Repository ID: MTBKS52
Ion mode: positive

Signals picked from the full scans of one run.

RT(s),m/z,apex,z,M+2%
944,487.375,1.6e1,-,-
944,663.480,1.0e1,-,-
944,585.494,6.1e0,-,-
945,596.615,3.4e1,-,-
945,245.880,3.2e1,-,-
945,453.795,1.8e1,-,-
945,183.961,1.1e1,-,-
945,117.962,1.1e1,-,-
945,573.528,1.1e1,-,-
945,576.554,3.8e1,-,-
945,284.917,3.3e1,-,-
945,648.633,3.3e1,-,-
945,607.600,2.7e1,-,-
946,590.571,4.1e1,-,-
946,562.534,3.8e1,-,-
946,636.630,3.3e1,-,-
946,607.585,2.9e1,-,-
946,589.556,2.2e1,-,-
946,555.564,2.1e1,-,-
946,532.491,2.0e1,-,-
947,550.539,4.4e1,-,-
947,608.617,4.3e1,-,-
947,520.490,2.1e1,-,-
947,631.580,2.0e1,-,-
947,644.609,1.8e1,-,-
947,572.520,1.7e1,-,-
947,570.606,1.7e1,-,-
947,612.605,1.6e1,-,-
947,223.993,3.9e1,-,-
947,662.651,3.4e1,-,-
947,596.599,3.3e1,-,-
947,103.961,1.9e1,-,-
947,495.447,1.3e1,-,-
947,698.606,1.2e1,-,-
948,660.651,2.6e1,-,-
948,619.598,2.5e1,-,-
948,526.542,2.4e1,-,-
948,182.192,2.3e1,-,-
948,652.666,2.1e1,-,-
948,688.675,2.0e1,-,-
948,157.085,1.2e1,-,-
948,149.023,1.1e1,-,-
948,975.575,1.0e1,-,-
948,102.505,6.1e0,-,-
948,495.843,6.1e0,-,-
948,510.497,3.0e1,-,-
948,512.517,2.9e1,-,-
948,610.635,2.8e1,-,-
948,101.508,2.1e1,-,-
948,570.466,1.5e1,-,-
948,706.700,1.2e1,-,-
949,590.561,4.1e1,-,-
949,650.649,3.0e1,-,-
949,680.712,1.8e1,-,-
949,664.674,2.9e1,-,-
949,549.539,1.7e1,-,-
950,620.612,4.1e1,1,-
950,582.594,3.0e1,-,-
950,656.604,2.4e1,-,-
950,927.249,2.1e1,-,-
950,633.602,2.0e1,-,-
950,841.544,1.5e1,-,-
950,544.466,1.0e1,-,-
950,112.086,1.0e1,-,-
951,604.582,4.3e1,-,-
951,595.597,2.7e1,-,-
951,548.522,3.6e1,-,-
951,711.473,1.8e1,-,-
951,482.481,1.5e1,-,-
952,551.531,2.7e1,-,-
952,702.683,2.2e1,-,-
952,506.465,1.2e1,-,-
952,477.401,7.1e0,-,-
952,648.641,3.3e1,-,-
952,145.956,2.5e1,-,-
952,553.545,2.3e1,-,-
953,568.584,3.9e1,-,-
953,658.637,2.2e1,-,-
953,563.531,1.6e1,-,-
953,110.022,1.5e1,-,-
953,102.505,6.1e0,-,-
953,593.576,3.0e1,-,-
953,510.499,2.9e1,-,-
953,384.354,2.3e1,-,-
953,587.535,1.8e1,-,-
953,690.698,1.8e1,-,-
954,583.596,1.6e1,-,-
954,114.017,1.4e1,-,-
954,524.529,3.8e1,-,-
954,538.533,3.6e1,-,-
954,522.515,3.0e1,-,-
954,579.575,2.6e1,-,-
954,539.543,2.3e1,-,-
954,589.551,2.1e1,-,-
955,605.576,2.9e1,-,-
955,577.560,2.2e1,-,-
955,688.670,2.0e1,-,-
955,730.706,1.0e1,-,-
955,588.556,3.3e1,-,-
955,581.588,3.2e1,-,-
955,339.346,1.9e1,-,-
955,101.012,1.9e1,-,-
956,660.640,3.2e1,-,-
956,534.493,2.7e1,-,-
956,526.530,2.6e1,-,-
956,102.129,2.6e1,-,-
956,245.880,2.3e1,-,-
956,115.965,1.7e1,-,-
956,157.081,1.0e1,-,-
956,102.073,9.0e0,-,-
956,186.982,3.4e1,-,-
956,705.702,1.1e1,-,-
957,540.548,3.8e1,-,-
957,536.515,3.4e1,-,-
957,561.515,2.2e1,-,-
957,496.489,1.8e1,-,-
957,215.129,1.6e1,-,-
957,679.669,1.4e1,-,-
957,667.690,1.1e1,-,-
957,663.448,1.0e1,-,-
957,113.016,2.9e1,-,-
958,616.583,3.7e1,-,-
958,773.527,2.6e1,-,-
958,614.585,2.4e1,-,-
958,686.653,1.9e1,-,-
958,643.589,1.3e1,-,-
958,526.410,7.6e0,-,-
958,536.526,3.6e1,-,-
958,526.525,3.4e1,-,-
958,652.658,3.1e1,-,-
958,512.525,2.5e1,-,-
958,619.599,2.4e1,-,-
958,584.604,2.0e1,-,-
958,544.503,1.5e1,-,-
958,572.518,1.5e1,-,-
958,468.454,1.2e1,-,-
959,614.540,3.0e1,-,-
959,638.655,2.9e1,-,-
959,145.958,2.7e1,-,-
959,546.506,2.1e1,-,-
959,496.478,2.0e1,-,-
959,317.211,1.7e1,-,-
959,637.658,1.6e1,-,-
959,514.533,1.0e1,-,-
959,602.577,3.9e1,-,-
959,141.982,3.5e1,-,-
959,182.190,2.2e1,-,-
959,171.148,1.7e1,-,-
959,751.528,1.1e1,-,-
960,550.536,4.1e1,-,-
960,650.653,3.6e1,-,-
960,633.424,2.6e1,-,-
960,585.507,1.2e1,-,-
960,512.508,2.4e1,-,-
960,537.526,2.3e1,-,-
961,223.990,3.9e1,-,-
961,562.540,3.5e1,-,-
961,642.584,2.2e1,-,-
961,149.029,1.3e1,-,-
961,165.991,1.2e1,-,-
962,582.592,4.2e1,-,-
962,520.487,2.0e1,-,-
962,659.629,1.3e1,-,-
962,568.578,3.9e1,-,-
962,293.288,2.7e1,-,-
962,544.479,1.0e1,-,-
963,413.270,2.6e1,-,-
963,482.473,1.2e1,-,-
963,604.577,4.2e1,-,-
963,622.623,3.9e1,-,-
963,616.570,3.6e1,-,-
963,603.557,2.6e1,-,-
963,927.255,2.1e1,-,-
963,584.589,1.9e1,-,-
964,522.506,3.1e1,-,-
964,614.560,2.9e1,-,-
964,560.515,2.5e1,-,-
964,273.168,2.4e1,-,-
964,186.980,2.3e1,-,-
964,588.542,3.0e1,-,-
964,605.572,2.8e1,-,-
964,539.526,1.9e1,-,-
964,157.087,1.3e1,-,-
965,141.986,2.8e1,-,-
965,637.634,2.4e1,-,-
965,534.507,2.2e1,-,-
965,715.211,2.1e1,-,-
965,245.887,1.9e1,-,-
965,484.479,1.8e1,-,-
965,812.530,1.5e1,-,-
965,682.648,1.4e1,-,-
965,100.960,7.1e0,-,-
965,608.614,4.4e1,-,-
965,550.542,3.7e1,-,-
965,811.496,3.0e1,-,-
965,650.666,2.9e1,-,-
965,581.577,2.9e1,-,-
965,656.603,2.0e1,-,-
965,498.509,1.5e1,-,-
965,142.988,1.3e1,-,-
965,355.287,1.2e1,-,-
965,301.160,1.2e1,-,-
965,105.955,1.0e1,-,-
966,217.112,2.2e1,-,-
966,730.718,1.5e1,-,-
966,673.642,1.2e1,-,-
966,576.556,4.2e1,-,-
966,646.627,3.0e1,-,-
966,607.612,2.5e1,-,-
966,629.558,1.5e1,-,-
966,654.579,1.4e1,-,-
967,620.612,4.1e1,-,-
967,522.514,2.8e1,-,-
967,113.017,2.6e1,-,-
967,508.471,1.5e1,-,-
967,631.604,1.3e1,-,-
967,102.083,1.2e1,-,-
967,551.535,2.6e1,-,-
967,490.432,1.2e1,-,-
968,596.613,3.5e1,-,-
968,630.591,2.9e1,-,-
968,567.565,2.5e1,-,-
968,672.646,2.1e1,-,-
968,453.783,1.8e1,-,-
968,648.652,3.2e1,-,-
968,640.586,2.2e1,-,-
969,568.584,3.8e1,-,-
969,664.682,3.4e1,-,-
969,632.615,3.2e1,-,-
969,284.300,1.5e1,-,-
969,594.603,3.9e1,-,-
969,143.964,3.8e1,-,-
969,243.892,3.7e1,-,-
969,616.580,3.0e1,-,-
969,496.484,2.7e1,-,-
969,637.641,1.8e1,-,-
969,112.087,1.4e1,-,-
969,716.209,1.1e1,-,-
969,173.082,1.0e1,-,-
969,485.367,8.1e0,-,-
969,142.092,7.1e0,-,-
970,536.516,3.1e1,-,-
970,188.974,8.1e0,-,-
970,608.614,4.1e1,-,-
970,650.651,3.3e1,-,-
970,624.642,2.9e1,-,-
970,675.681,1.6e1,-,-
970,511.511,1.3e1,-,-
970,530.464,8.1e0,-,-
971,406.336,3.1e1,-,-
971,560.519,2.9e1,-,-
971,621.621,2.7e1,-,-
971,577.550,2.7e1,-,-
971,633.605,2.0e1,-,-
971,250.182,2.0e1,-,-
971,523.500,1.9e1,-,-
971,586.519,1.9e1,-,-
971,690.688,1.8e1,-,-
971,700.661,1.8e1,-,-
971,273.179,1.7e1,-,-
971,243.886,3.4e1,-,-
971,522.490,2.1e1,-,-
971,399.302,1.5e1,-,-
971,101.511,1.1e1,-,-
971,609.453,7.1e0,-,-
972,688.681,2.9e1,-,-
972,621.609,2.6e1,-,-
972,142.993,1.6e1,-,-
972,136.028,1.2e1,-,-
972,538.531,3.6e1,-,-
972,610.621,3.4e1,-,-
972,102.129,2.9e1,-,-
972,667.688,1.3e1,-,-
972,708.723,9.8e0,-,-
973,580.574,4.3e1,-,-
973,550.534,3.7e1,-,-
973,648.637,3.0e1,-,-
973,103.959,2.8e1,-,-
973,629.576,1.9e1,-,-
973,145.957,1.7e1,-,-
973,575.401,1.3e1,-,-
973,102.069,8.1e0,-,-
973,634.632,3.8e1,-,-
973,579.562,3.3e1,-,-
973,540.549,3.2e1,-,-
973,585.438,2.9e1,-,-
973,664.658,2.7e1,-,-
973,574.536,2.6e1,-,-
973,223.993,2.3e1,-,-
974,620.606,4.3e1,-,-
974,619.606,2.0e1,-,-
974,643.621,1.7e1,-,-
974,686.669,1.5e1,-,-
974,661.636,1.6e1,-,-
974,101.009,9.1e0,-,-
975,604.588,3.9e1,-,-
975,596.606,3.4e1,-,-
976,636.650,3.5e1,-,-
976,656.601,2.2e1,-,-
976,528.554,1.6e1,-,-
976,141.988,2.1e1,-,-
976,541.439,1.1e1,-,-
976,557.480,8.1e0,-,-
977,558.500,1.7e1,-,-
977,691.648,2.2e1,-,-
977,112.519,1.5e1,-,-
977,110.015,1.0e1,-,-
978,170.099,1.6e1,-,-
978,124.089,1.2e1,-,-
978,644.605,2.9e1,-,-
978,567.570,2.5e1,-,-
978,140.998,2.4e1,-,-
978,555.570,1.9e1,-,-
978,598.624,1.5e1,-,-
978,526.414,9.3e0,-,-
979,650.660,3.2e1,-,-
979,648.645,2.9e1,-,-
979,243.881,2.8e1,-,-
979,565.557,2.4e1,-,-
979,928.241,1.2e1,-,-
979,614.561,3.1e1,-,-
979,630.604,2.9e1,-,-
979,676.670,2.2e1,-,-
979,512.515,1.7e1,-,-
979,716.709,1.5e1,-,-
979,112.082,1.3e1,-,-
979,494.476,1.1e1,-,-
980,636.644,4.2e1,-,-
980,617.587,2.5e1,-,-
980,656.588,1.5e1,-,-
980,215.131,1.4e1,-,-
980,284.300,1.3e1,-,-
980,608.609,4.4e1,-,-
980,568.582,4.2e1,-,-
980,646.627,2.9e1,-,-
980,557.601,6.1e0,-,-
981,526.535,2.6e1,1,-
981,619.589,2.5e1,-,-
981,534.507,2.5e1,-,-
981,648.636,2.7e1,-,-
981,223.988,2.2e1,-,-
981,136.023,1.9e1,-,-
981,924.266,1.9e1,-,-
981,113.018,1.4e1,-,-
982,549.519,2.1e1,-,-
982,498.505,1.7e1,-,-
982,147.934,1.3e1,-,-
982,228.192,4.1e0,-,-
982,146.983,4.2e1,-,-
982,548.513,2.7e1,-,-
982,406.328,2.4e1,-,-
982,560.528,2.2e1,-,-
982,508.497,1.7e1,-,-
982,173.079,9.6e0,-,-
982,768.706,5.5e0,-,-
983,930.230,3.3e1,-,-
983,103.960,2.7e1,-,-
983,603.555,2.6e1,-,-
983,522.504,2.5e1,-,-
983,926.260,1.8e1,-,-
983,663.658,1.4e1,-,-
983,632.618,3.4e1,-,-
983,925.281,2.3e1,-,-
983,142.994,9.1e0,-,-
984,610.620,3.4e1,-,-
984,549.519,2.1e1,-,-
984,539.518,2.1e1,-,-
984,100.073,8.1e0,-,-
984,931.227,3.3e1,-,-
984,562.533,3.0e1,-,-
984,589.549,1.8e1,-,-
984,129.985,9.9e0,-,-
985,596.595,3.5e1,-,-
985,588.542,2.7e1,-,-
985,928.255,1.9e1,-,-
985,336.329,1.7e1,-,-
985,716.651,1.7e1,-,-
985,605.581,2.3e1,-,-
985,633.604,2.0e1,-,-
986,184.986,4.4e1,-,-
986,102.129,3.9e1,-,-
986,634.618,3.3e1,-,-
986,565.540,2.2e1,-,-
986,547.483,1.5e1,-,-
986,572.512,1.5e1,-,-
986,586.534,1.5e1,-,-
986,149.025,1.3e1,-,-
986,101.507,7.1e0,-,-
986,139.989,2.8e1,-,-
986,555.570,1.8e1,-,-
986,100.010,7.1e0,-,-
987,602.567,2.8e1,-,-
987,550.541,2.8e1,-,-
987,672.646,1.8e1,-,-
987,698.683,1.2e1,-,-
987,491.430,8.1e0,-,-
987,557.467,7.1e0,-,-
987,146.983,4.3e1,-,-
987,578.570,3.6e1,-,-
987,666.674,2.3e1,-,-
